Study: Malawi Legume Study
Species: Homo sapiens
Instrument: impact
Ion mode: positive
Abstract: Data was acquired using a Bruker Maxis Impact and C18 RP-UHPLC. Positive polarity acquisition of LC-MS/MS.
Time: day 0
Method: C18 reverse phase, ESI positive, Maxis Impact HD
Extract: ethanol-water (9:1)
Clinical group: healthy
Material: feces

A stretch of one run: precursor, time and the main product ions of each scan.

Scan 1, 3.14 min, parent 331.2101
ions = {83.0819: 47, 105.0334: 49, 144.1044: 68, 144.9761: 45, 149.0593: 617, 150.0648: 153, 165.1428: 73, 168.9931: 54, 176.1082: 80, 188.0732: 59, 198.1165: 70, 201.0893: 49, 203.0219: 68, 205.0379: 68, 216.9137: 82, 229.0284: 49, 258.1881: 80, 263.0675: 54, 263.9928: 80, 265.0137: 56, 271.0651: 49, 297.0006: 52, 300.1139: 61, 308.1603: 59, 312.0918: 49, 313.1068: 131, 317.1619: 52, 331.2082: 1000}

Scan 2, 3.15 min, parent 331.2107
ions = {101.0601: 14, 105.0350: 20, 106.0320: 16, 133.0871: 16, 135.1154: 18, 149.0611: 251, 168.9688: 16, 205.2394: 14, 210.0674: 15, 220.0311: 34, 227.8878: 25, 237.0697: 27, 243.0028: 20, 248.9064: 14, 252.0045: 15, 255.9232: 19, 259.0259: 22, 262.9226: 14, 268.9351: 14, 279.9537: 17, 285.9099: 14, 289.0056: 21, 289.1440: 15, 303.0165: 15, 304.8996: 19, 327.9586: 18, 329.1904: 146, 331.2086: 1000}

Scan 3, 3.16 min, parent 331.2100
ions = {105.0306: 13, 110.0704: 19, 114.0753: 24, 124.0312: 18, 126.0546: 12, 149.0595: 147, 167.0347: 22, 170.9950: 20, 185.0481: 15, 221.1288: 15, 231.1074: 12, 233.0718: 19, 243.1095: 17, 245.0693: 17, 246.9966: 12, 261.0318: 16, 261.9259: 12, 268.9867: 12, 271.0967: 13, 289.0532: 15, 311.2317: 15, 320.0593: 13, 328.1213: 18, 329.0570: 12, 329.1948: 85, 329.2484: 42, 329.3273: 18, 331.2103: 1000}

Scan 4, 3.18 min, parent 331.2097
ions = {117.0505: 18, 149.0164: 16, 149.0622: 268, 160.9254: 21, 161.8947: 14, 164.1061: 16, 171.1167: 14, 182.0036: 18, 188.0284: 17, 194.9822: 16, 201.0286: 21, 202.9662: 18, 203.1225: 15, 212.9961: 19, 218.0497: 15, 262.9239: 14, 266.9133: 19, 273.0857: 19, 280.1381: 19, 288.9259: 14, 289.0692: 20, 289.1028: 23, 297.1627: 24, 313.2283: 17, 314.2047: 14, 321.9358: 14, 329.1939: 49, 331.2099: 1000}

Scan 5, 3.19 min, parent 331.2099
ions = {80.0213: 29, 133.0993: 34, 149.0604: 498, 163.0477: 33, 165.0946: 37, 167.0256: 23, 191.0404: 25, 201.0039: 25, 209.1242: 31, 210.1183: 31, 226.0818: 25, 242.9657: 25, 249.0062: 26, 253.1309: 26, 262.9303: 50, 266.9262: 36, 277.1618: 27, 285.0206: 25, 285.1863: 23, 289.2018: 30, 293.9787: 29, 304.0525: 26, 304.1920: 26, 308.1057: 24, 319.8591: 24, 329.1515: 36, 329.1960: 104, 331.2092: 1000}

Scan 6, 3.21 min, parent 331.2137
ions = {98.0562: 63, 105.0313: 107, 145.0523: 73, 149.0591: 704, 150.0642: 215, 159.0046: 71, 188.0182: 71, 194.0481: 73, 199.0850: 60, 200.1142: 94, 209.9386: 79, 217.1937: 79, 227.0845: 63, 228.1303: 84, 247.0182: 60, 247.0850: 58, 255.1157: 165, 259.0863: 73, 281.0722: 73, 282.9488: 81, 283.1099: 63, 288.9325: 68, 299.1724: 81, 301.1173: 165, 302.7711: 99, 329.1613: 81, 329.1950: 92, 331.2123: 1000}

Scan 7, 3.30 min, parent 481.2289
ions = {86.0966: 78, 99.9897: 84, 121.0878: 75, 187.1048: 72, 221.0063: 72, 255.0600: 69, 281.2242: 69, 282.8965: 105, 284.8929: 87, 289.0212: 72, 298.0339: 96, 298.1157: 69, 306.9955: 66, 309.0855: 93, 315.1629: 72, 337.1020: 211, 337.2073: 111, 342.0896: 72, 343.0500: 69, 352.9414: 66, 363.0680: 81, 372.1201: 87, 418.0308: 105, 421.7354: 72, 437.9441: 66, 455.3935: 90, 459.4771: 120, 481.2257: 1000}

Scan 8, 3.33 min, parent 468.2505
ions = {100.0473: 79, 101.0628: 95, 181.0984: 114, 187.9331: 105, 223.1514: 108, 225.0991: 117, 225.1375: 124, 268.0523: 102, 270.1377: 130, 271.1410: 95, 272.1480: 117, 279.9379: 86, 284.1475: 111, 285.1606: 435, 286.1661: 178, 317.9054: 95, 343.1472: 114, 344.1761: 981, 345.1784: 311, 346.2000: 108, 362.1050: 133, 401.0898: 92, 420.2299: 86, 425.0378: 86, 439.0695: 79, 449.1750: 86, 466.2379: 143, 468.2488: 1000}

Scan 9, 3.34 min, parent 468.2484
ions = {111.0524: 56, 151.1185: 72, 163.0780: 60, 196.0997: 60, 197.1066: 66, 206.0026: 58, 211.1226: 88, 212.1300: 70, 223.1348: 64, 225.1460: 62, 239.9678: 60, 263.9485: 56, 271.1478: 82, 285.1592: 300, 286.1624: 66, 296.9419: 58, 330.0424: 66, 330.0992: 82, 343.1676: 146, 344.1722: 528, 345.1840: 132, 377.9904: 70, 378.4105: 64, 384.0130: 66, 387.9199: 60, 404.0085: 60, 456.2382: 62, 468.2528: 1000}

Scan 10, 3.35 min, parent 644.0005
ions = {86.0943: 72, 126.0559: 75, 132.0825: 84, 165.0992: 100, 181.1355: 128, 218.0624: 84, 254.1215: 90, 262.9844: 106, 296.0942: 84, 298.0768: 87, 343.1651: 93, 348.0199: 78, 354.0234: 93, 356.2181: 93, 408.0628: 87, 420.9413: 109, 433.8221: 93, 434.0233: 84, 475.9428: 93, 503.1866: 72, 506.1185: 75, 538.6323: 97, 539.0389: 75, 564.5224: 78, 584.8217: 81, 622.0198: 115, 641.3315: 93, 644.0092: 1000}

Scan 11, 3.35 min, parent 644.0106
ions = {167.1178: 88, 187.0410: 82, 231.9313: 101, 254.0711: 79, 259.1196: 107, 271.1442: 85, 322.9831: 88, 327.1794: 72, 381.0981: 76, 394.1848: 101, 405.8459: 82, 423.3961: 101, 426.1352: 91, 443.8616: 126, 448.1036: 91, 463.5670: 79, 476.9377: 82, 514.9466: 91, 525.2997: 72, 525.8655: 101, 547.5325: 76, 571.2317: 101, 613.4025: 76, 634.3974: 79, 635.2402: 85, 640.3082: 94, 641.2995: 94, 644.0078: 1000}

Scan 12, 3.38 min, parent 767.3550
ions = {114.0619: 90, 125.0330: 53, 143.0687: 57, 155.0469: 55, 225.1385: 70, 328.2183: 64, 331.9058: 64, 343.1678: 147, 355.2125: 59, 365.1496: 57, 421.3698: 55, 427.4469: 55, 505.1566: 61, 519.1967: 1000, 520.1987: 158, 521.1892: 66, 528.5372: 66, 536.1129: 61, 550.9763: 66, 598.8635: 83, 607.0432: 64, 643.2725: 70, 644.2708: 99, 644.5193: 70, 653.9683: 55, 677.2889: 70, 680.2076: 70, 767.3541: 772}

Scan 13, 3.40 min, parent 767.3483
ions = {123.0136: 69, 142.9460: 52, 162.0520: 54, 228.9010: 100, 302.1584: 58, 343.1689: 173, 346.7666: 62, 429.5158: 60, 473.1885: 62, 501.0338: 69, 501.1872: 114, 519.1974: 1000, 519.2552: 69, 520.1984: 522, 521.1908: 94, 552.3573: 58, 578.0306: 58, 588.4134: 73, 597.4230: 64, 600.2639: 81, 609.2447: 77, 633.5543: 58, 634.0958: 58, 636.1087: 73, 642.2610: 60, 750.3308: 62, 765.3259: 166, 767.3525: 854}

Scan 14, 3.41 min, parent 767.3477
ions = {140.0654: 48, 246.8483: 32, 252.0876: 33, 285.9804: 31, 325.1528: 36, 376.0021: 49, 385.1785: 68, 390.7670: 32, 443.1887: 43, 501.2129: 34, 507.8154: 36, 519.1121: 33, 519.1416: 49, 519.1966: 1000, 520.1998: 131, 521.1978: 90, 572.0024: 43, 610.3974: 40, 613.4705: 52, 636.7520: 34, 637.0872: 40, 642.2662: 50, 643.2833: 62, 644.2819: 40, 647.4633: 35, 715.5854: 43, 765.3193: 122, 767.3474: 470}

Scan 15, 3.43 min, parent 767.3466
ions = {113.0709: 30, 156.0804: 36, 161.0345: 33, 162.0915: 32, 209.8077: 43, 298.1743: 38, 343.1623: 114, 344.1476: 30, 382.8805: 33, 385.1653: 39, 413.1753: 37, 443.0554: 35, 465.0027: 32, 476.8331: 31, 501.1882: 55, 519.1981: 1000, 520.1955: 249, 520.2441: 32, 521.2048: 80, 601.8099: 33, 610.2861: 41, 619.9146: 43, 642.2684: 72, 643.2939: 77, 741.3738: 33, 763.4863: 31, 765.3408: 136, 767.3484: 855}

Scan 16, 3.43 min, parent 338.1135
ions = {111.0433: 565, 134.8394: 652, 147.9908: 391, 162.8213: 413, 164.9303: 478, 174.9810: 500, 203.0213: 456, 206.1136: 369, 229.0711: 413, 229.0861: 717, 237.0251: 413, 240.1128: 521, 251.0720: 456, 252.1434: 391, 255.1387: 565, 277.1094: 1000, 278.0659: 739, 278.8959: 348, 294.1521: 500, 296.9754: 348, 298.9696: 391, 306.8916: 369, 306.9436: 652, 320.2727: 739}

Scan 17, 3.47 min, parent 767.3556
ions = {164.0739: 64, 187.0916: 38, 211.1885: 52, 239.0874: 41, 258.9363: 40, 343.1673: 334, 344.1662: 115, 373.4143: 45, 383.4167: 37, 384.9313: 40, 385.1733: 134, 409.8189: 41, 443.7521: 38, 501.1793: 64, 519.1108: 75, 519.1968: 1000, 520.2008: 334, 520.2690: 40, 521.1781: 48, 521.2032: 71, 600.6725: 40, 640.2454: 40, 642.2596: 45, 643.2704: 94, 644.2681: 90, 666.4792: 38, 765.3264: 144, 767.3456: 576}

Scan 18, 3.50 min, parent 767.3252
ions = {75.0430: 36, 177.0479: 40, 225.1340: 68, 284.1631: 40, 295.0134: 53, 338.1957: 45, 343.1655: 182, 344.1720: 40, 365.0359: 36, 385.1705: 40, 391.2057: 47, 448.0607: 43, 459.1881: 39, 474.1983: 36, 484.9511: 38, 501.1879: 42, 519.1969: 1000, 520.2065: 158, 539.2868: 68, 575.6396: 53, 591.2988: 58, 596.2332: 59, 599.8081: 38, 618.8525: 43, 642.2614: 112, 643.2725: 66, 749.3197: 42, 765.3380: 194}

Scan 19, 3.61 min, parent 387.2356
ions = {185.1421: 161, 191.0279: 165, 193.1314: 106, 209.1009: 119, 209.1280: 106, 211.1427: 261, 217.1460: 124, 234.2776: 211, 237.1064: 115, 257.0522: 96, 258.9334: 179, 261.1664: 101, 270.9772: 96, 278.9113: 124, 291.6956: 115, 303.1732: 193, 306.0437: 128, 310.1798: 128, 313.1506: 170, 332.9038: 147, 342.9289: 119, 346.9871: 101, 352.0888: 138, 358.0318: 119, 358.8837: 110, 358.9356: 106, 371.2471: 179, 387.2336: 1000}

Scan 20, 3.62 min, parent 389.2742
ions = {107.0886: 117, 121.1026: 127, 146.0966: 127, 147.1143: 136, 157.1003: 343, 183.1218: 211, 183.1499: 141, 185.1342: 211, 187.1477: 141, 208.1204: 117, 209.1346: 192, 215.0117: 117, 220.9987: 113, 231.0196: 113, 249.1496: 117, 252.1837: 113, 272.0668: 131, 284.9365: 117, 315.0063: 160, 335.2516: 117, 353.2490: 657, 354.2498: 286, 360.0080: 127, 366.0514: 131, 366.9641: 174, 371.0836: 131, 371.2569: 1000, 387.2367: 892}

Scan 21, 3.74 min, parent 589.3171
ions = {164.0716: 40, 211.1239: 44, 343.1665: 1000, 344.1702: 247, 345.1719: 28, 466.2347: 33, 467.2377: 29}

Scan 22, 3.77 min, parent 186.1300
ions = {75.0262: 60, 111.0832: 63, 114.0517: 71, 117.9553: 55, 119.9790: 57, 120.9789: 65, 123.1181: 68, 126.9522: 60, 127.0929: 191, 144.9950: 52, 145.0622: 57, 145.1098: 52, 145.9269: 79, 146.9655: 95, 151.0697: 74, 158.9937: 68, 159.9676: 74, 161.0423: 63, 161.9836: 63, 163.0051: 106, 163.0515: 71, 163.1138: 1000, 163.9420: 57, 177.0279: 55, 180.0179: 131, 181.1237: 139, 183.1234: 76, 186.1308: 207}

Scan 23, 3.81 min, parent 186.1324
ions = {79.0535: 69, 84.9596: 96, 89.0463: 99, 93.0361: 107, 97.9910: 66, 113.9581: 81, 116.0019: 72, 127.0570: 87, 127.0971: 206, 134.9952: 69, 138.9883: 72, 139.0655: 72, 143.9580: 78, 145.1078: 203, 153.0178: 63, 155.0725: 75, 159.0145: 75, 162.0312: 72, 163.0056: 87, 163.1163: 1000, 163.1478: 63, 177.0179: 87, 178.9678: 75, 180.0206: 137, 181.1277: 352, 181.9517: 194, 182.0225: 66, 186.1357: 272}

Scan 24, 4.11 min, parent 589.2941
ions = {142.9547: 26, 177.0171: 26, 180.0967: 31, 206.1027: 24, 211.1272: 34, 270.1375: 25, 277.0148: 29, 305.1553: 26, 330.1581: 48, 333.1835: 34, 335.2108: 29, 343.0979: 28, 343.1666: 1000, 344.1698: 176, 346.1945: 51, 348.2120: 53, 405.2124: 28, 411.2311: 27, 421.2461: 26, 429.2258: 33, 450.2198: 24, 464.2180: 57, 465.2352: 31, 466.2326: 101, 467.2306: 87, 468.0637: 28, 468.2400: 25, 587.2886: 33}

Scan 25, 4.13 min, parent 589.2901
ions = {102.0948: 35, 225.1440: 31, 297.1258: 40, 316.2063: 29, 329.1516: 26, 333.1799: 44, 341.1556: 27, 343.1676: 1000, 344.1676: 220, 346.1921: 59, 347.1930: 31, 348.2019: 25, 380.1819: 27, 392.2035: 67, 405.2006: 28, 406.2142: 56, 409.0678: 29, 411.2469: 26, 413.2492: 26, 462.2069: 32, 464.2226: 156, 466.2334: 104, 466.2889: 27, 467.2422: 67, 468.2463: 41, 571.2579: 36, 582.5661: 25, 587.2990: 52}

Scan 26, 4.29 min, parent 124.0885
ions = {90.9400: 50, 107.0615: 59, 124.0864: 1000}

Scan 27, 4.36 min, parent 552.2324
ions = {95.0878: 76, 136.9207: 89, 175.0315: 78, 177.0591: 78, 198.0862: 74, 358.1262: 97, 392.1750: 78, 395.2291: 212, 396.2313: 160, 413.2364: 779, 414.2437: 255, 416.2454: 89, 431.2477: 169, 432.2568: 80, 433.2496: 74, 449.2560: 93, 493.1892: 277, 494.2006: 186, 495.1871: 106, 496.2121: 71, 511.2045: 535, 512.2047: 184, 519.3281: 87, 523.9114: 74, 529.2098: 1000, 530.2183: 463, 531.2117: 156, 547.2167: 108}

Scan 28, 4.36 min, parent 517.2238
ions = {99.9848: 51, 109.0748: 76, 142.9175: 51, 142.9391: 1000, 144.9376: 130, 161.1354: 60, 162.1109: 60, 162.1394: 87, 176.9840: 89, 195.0241: 51, 205.1135: 98, 206.9809: 57, 284.2411: 57, 287.0582: 73, 294.0760: 57, 299.1461: 57, 374.1609: 68, 405.9569: 76, 425.1497: 68, 431.1739: 54, 436.9890: 62, 460.2067: 81, 471.1481: 62, 471.1891: 51, 479.2755: 49, 495.0073: 60, 514.3472: 70, 517.2233: 401}

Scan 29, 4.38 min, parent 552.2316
ions = {133.1006: 83, 136.9238: 70, 161.1336: 52, 182.9272: 51, 205.0979: 60, 233.0841: 54, 263.1028: 49, 293.2355: 62, 319.0682: 48, 322.1222: 48, 395.2301: 294, 395.3060: 48, 396.2276: 122, 413.2373: 235, 431.2088: 56, 431.2475: 275, 432.2552: 75, 434.2573: 54, 449.2620: 114, 493.1919: 168, 494.1877: 48, 499.3115: 52, 511.2056: 170, 512.1732: 48, 512.2137: 76, 529.2150: 1000, 530.2176: 421, 531.2220: 130}

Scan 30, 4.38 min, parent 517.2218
ions = {98.9870: 56, 103.0483: 64, 142.9395: 1000, 147.0769: 85, 173.0070: 56, 187.1159: 82, 191.1469: 50, 227.9519: 64, 240.1068: 53, 257.2259: 85, 264.2459: 64, 282.9246: 58, 289.0997: 74, 289.1813: 93, 309.1733: 66, 327.1362: 77, 336.9077: 66, 345.0500: 77, 368.0179: 61, 372.0013: 58, 389.1992: 85, 417.3248: 61, 428.1245: 58, 455.0787: 66, 457.0316: 58, 459.5210: 114, 503.3454: 74, 517.2217: 377}

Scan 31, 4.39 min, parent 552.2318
ions = {93.0763: 61, 149.1348: 74, 175.1468: 75, 201.1643: 104, 217.0137: 61, 331.1715: 53, 332.1719: 101, 349.0577: 67, 350.1755: 53, 395.2266: 296, 397.2362: 61, 413.2419: 398, 414.2360: 109, 416.3212: 54, 429.2480: 70, 431.2493: 362, 432.2655: 58, 449.5163: 56, 493.1980: 221, 494.1922: 155, 495.2147: 53, 511.2043: 442, 512.2078: 149, 529.2179: 1000, 530.2165: 264, 531.2198: 104, 547.2186: 64, 552.2371: 58}

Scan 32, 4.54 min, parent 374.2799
ions = {119.0861: 33, 131.0864: 26, 133.1022: 26, 145.1028: 59, 147.1185: 27, 157.1026: 27, 159.1184: 63, 161.1342: 23, 171.1181: 34, 173.1346: 23, 185.1338: 46, 197.1335: 21, 199.1498: 59, 213.1659: 65, 227.1453: 28, 227.1822: 45, 239.1817: 104, 240.1855: 27, 245.1557: 79, 254.2052: 63, 255.2115: 26, 273.1872: 36, 319.2444: 24, 337.2553: 57, 355.2659: 1000, 356.2693: 311, 357.2720: 38, 374.2803: 98}

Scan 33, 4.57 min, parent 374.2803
ions = {119.0861: 35, 131.0870: 28, 133.1035: 28, 145.1033: 60, 147.1180: 35, 157.1031: 29, 159.1185: 73, 171.1183: 31, 173.1327: 30, 185.1342: 44, 199.1499: 57, 211.1495: 22, 213.1655: 71, 214.1693: 23, 227.1422: 23, 227.1807: 45, 239.1805: 87, 245.1555: 86, 247.1705: 28, 254.2053: 63, 255.2086: 34, 273.1884: 45, 319.2455: 32, 337.2557: 51, 355.2661: 1000, 356.2690: 285, 357.2725: 38, 374.2810: 86}

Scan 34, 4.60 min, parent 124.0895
ions = {79.0563: 45, 81.0678: 67, 82.0640: 42, 84.9602: 77, 124.0880: 1000}

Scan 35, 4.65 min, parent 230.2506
ions = {124.1226: 53, 183.1429: 88, 190.1148: 76, 202.0477: 82, 208.9771: 91, 210.0243: 56, 212.2410: 50, 224.0495: 120, 230.2519: 1000}

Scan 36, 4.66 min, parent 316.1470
ions = {105.0334: 114, 120.0829: 134, 124.0776: 158, 129.0676: 71, 132.0167: 54, 139.0045: 67, 149.0603: 1000, 150.0625: 54, 150.1080: 76, 155.1391: 74, 160.0393: 51, 162.0920: 71, 176.0969: 51, 178.0577: 83, 180.1021: 554, 187.0668: 56, 196.0668: 62, 216.0971: 71, 222.0487: 98, 224.0593: 60, 227.0705: 60, 240.0557: 232, 241.0595: 74, 242.0712: 54, 301.1524: 112, 303.1288: 76, 303.1678: 121, 304.1784: 109}

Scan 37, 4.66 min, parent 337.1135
ions = {85.0301: 73, 100.0743: 93, 123.0606: 87, 124.0762: 154, 150.0129: 87, 150.9685: 87, 166.0866: 73, 170.0581: 73, 177.0408: 76, 178.0768: 96, 180.1041: 1000, 181.1063: 417, 190.2121: 108, 192.0284: 73, 198.0421: 79, 214.9223: 96, 222.0526: 134, 224.0594: 105, 234.8889: 82, 240.0571: 309, 258.0692: 396, 301.1685: 198, 303.1742: 592, 304.1758: 146, 315.1345: 213, 316.1467: 184, 331.1454: 82, 333.0681: 84}

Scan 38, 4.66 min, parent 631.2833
ions = {155.0137: 83, 200.0594: 80, 222.0478: 110, 236.0622: 97, 240.0552: 373, 253.1296: 99, 282.0119: 124, 304.2006: 91, 331.1386: 122, 335.1289: 91, 341.1189: 157, 345.1140: 144, 347.1328: 284, 359.1280: 229, 365.1411: 257, 366.1522: 199, 377.1282: 97, 400.1378: 102, 401.1391: 99, 401.1778: 119, 490.2029: 99, 506.2098: 229, 507.3024: 88, 508.2197: 210, 573.6068: 88, 628.8060: 99, 629.2748: 204, 631.2835: 1000}

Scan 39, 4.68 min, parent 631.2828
ions = {180.1038: 108, 188.1480: 112, 204.0531: 112, 218.0513: 149, 240.0560: 307, 241.1014: 125, 242.0755: 108, 258.0699: 152, 274.1410: 108, 301.1198: 115, 302.9004: 112, 329.1192: 223, 341.1217: 125, 347.1323: 902, 348.1337: 152, 359.1232: 115, 365.1427: 912, 366.1412: 118, 400.1341: 186, 401.1414: 135, 506.2038: 125, 508.2220: 139, 509.2084: 179, 517.3735: 115, 533.7635: 108, 553.2435: 152, 629.2631: 328, 631.2902: 1000}

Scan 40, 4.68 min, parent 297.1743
ions = {110.0596: 115, 124.0759: 301, 125.0853: 378, 126.0914: 391, 127.0943: 183, 131.0750: 374, 136.0796: 113, 149.9883: 80, 154.0754: 544, 162.9265: 95, 163.0815: 135, 164.0696: 83, 166.0878: 1000, 167.0994: 155, 172.0777: 153, 179.0942: 103, 180.0796: 170, 180.1035: 569, 209.1063: 98, 211.1246: 98, 225.1371: 133, 235.1300: 494, 250.9372: 90, 269.1336: 100, 271.1208: 85, 271.1500: 118, 284.1511: 108, 288.1749: 78}

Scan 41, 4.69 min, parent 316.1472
ions = {79.0529: 112, 81.0562: 112, 105.0361: 139, 127.1007: 105, 134.0957: 68, 149.0587: 1000, 149.0873: 88, 150.0672: 322, 164.1204: 68, 176.0938: 66, 180.0784: 78, 180.1042: 895, 180.9347: 71, 181.1068: 205, 186.0347: 102, 186.0820: 68, 222.0448: 78, 223.1346: 71, 224.0658: 102, 230.2594: 102, 240.0574: 359, 240.1897: 78, 241.0590: 66, 254.0621: 76, 258.0695: 173, 268.9354: 68, 282.0370: 66, 303.1720: 315}

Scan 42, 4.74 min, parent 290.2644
ions = {88.0744: 236, 90.9766: 228, 111.1151: 154, 118.0916: 195, 121.0990: 187, 141.0029: 146, 143.0629: 146, 161.1370: 146, 162.1378: 228, 166.0867: 236, 193.0499: 154, 207.0341: 179, 212.1086: 179, 229.9780: 285, 242.2458: 1000, 243.2610: 228, 246.8474: 179, 262.1120: 301, 265.9709: 325, 268.9816: 146, 271.1683: 146, 274.2405: 138, 288.2573: 293}

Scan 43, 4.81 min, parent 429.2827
ions = {149.0628: 99, 161.1353: 58, 185.1384: 76, 211.0375: 47, 216.1203: 79, 226.9559: 105, 228.9833: 67, 235.0698: 99, 250.2047: 64, 262.2068: 79, 323.9647: 67, 377.2019: 102, 388.3979: 99, 410.2651: 67, 429.2824: 1000}

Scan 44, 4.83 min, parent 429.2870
ions = {81.0570: 44, 105.0804: 68, 140.0700: 44, 143.0870: 40, 156.0061: 78, 158.0434: 40, 159.1201: 40, 171.1176: 42, 172.0947: 61, 187.1456: 64, 221.8876: 44, 247.2045: 57, 253.0350: 40, 258.1598: 61, 285.9690: 89, 327.9585: 42, 333.9657: 44, 339.2822: 61, 346.1230: 47, 348.1221: 49, 351.0156: 44, 354.9064: 45, 387.2155: 42, 411.1004: 59, 411.2849: 45, 413.3063: 133, 427.1140: 57, 429.2839: 1000}

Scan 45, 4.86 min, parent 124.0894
ions = {84.0294: 43, 107.0593: 48, 119.0434: 86, 124.0880: 1000}

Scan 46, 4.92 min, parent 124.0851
ions = {83.0597: 44, 113.9677: 59, 120.9548: 57, 124.0869: 1000}

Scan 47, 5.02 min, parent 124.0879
ions = {80.0470: 32, 121.0356: 55, 124.0889: 1000}

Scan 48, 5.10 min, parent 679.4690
ions = {124.9932: 102, 129.1015: 76, 135.0022: 89, 146.0614: 131, 184.0683: 80, 249.0153: 86, 290.0549: 239, 294.2186: 73, 295.0562: 83, 317.9062: 70, 353.2668: 76, 365.1411: 89, 366.1658: 76, 370.1554: 73, 372.1732: 70, 404.2185: 89, 461.9703: 80, 572.8314: 105, 591.3257: 70, 607.0461: 96, 610.7009: 115, 622.9678: 80, 631.0400: 80, 643.4208: 111, 660.5364: 102, 677.3776: 73, 677.4534: 102, 679.4635: 1000}

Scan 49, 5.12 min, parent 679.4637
ions = {169.0123: 37, 184.0730: 76, 185.1400: 27, 207.8940: 26, 210.8549: 38, 222.9612: 32, 229.0956: 48, 251.1294: 29, 323.1353: 29, 353.1502: 29, 365.1416: 53, 432.1372: 32, 448.2490: 34, 454.0509: 34, 474.9182: 36, 481.2137: 27, 483.0217: 40, 500.9842: 30, 517.0126: 27, 537.6774: 29, 622.7066: 38, 627.6344: 40, 636.3715: 34, 639.0844: 27, 652.2844: 40, 676.5856: 36, 677.5445: 45, 679.4601: 1000}

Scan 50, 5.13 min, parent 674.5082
ions = {89.0604: 377, 117.0929: 506, 168.0523: 390, 207.1136: 377, 230.0708: 273, 234.1624: 351, 243.0686: 377, 263.0708: 338, 275.1445: 390, 316.1369: 312, 319.2752: 273, 378.9025: 390, 409.0253: 273, 413.0095: 299, 449.0699: 377, 465.2943: 325, 484.9856: 325, 491.0646: 351, 497.3437: 325, 570.1420: 584, 610.8765: 286, 618.0546: 377, 625.9951: 312, 633.8272: 286, 634.0179: 299, 657.1223: 351, 657.4781: 480, 674.5118: 1000}

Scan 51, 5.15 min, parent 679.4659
ions = {99.9877: 11, 101.0714: 9, 233.1779: 8, 297.0269: 9, 304.9602: 11, 321.2453: 7, 337.1086: 13, 350.8880: 8, 351.2740: 9, 365.1435: 19, 386.2583: 12, 389.2516: 9, 391.0499: 8, 429.9932: 8, 445.2093: 10, 483.5330: 14, 487.0395: 9, 487.3914: 9, 546.6433: 11, 580.7982: 10, 603.8268: 8, 605.9956: 12, 616.9684: 12, 621.3960: 11, 675.4957: 9, 676.5279: 16, 676.9146: 9, 679.4670: 1000}
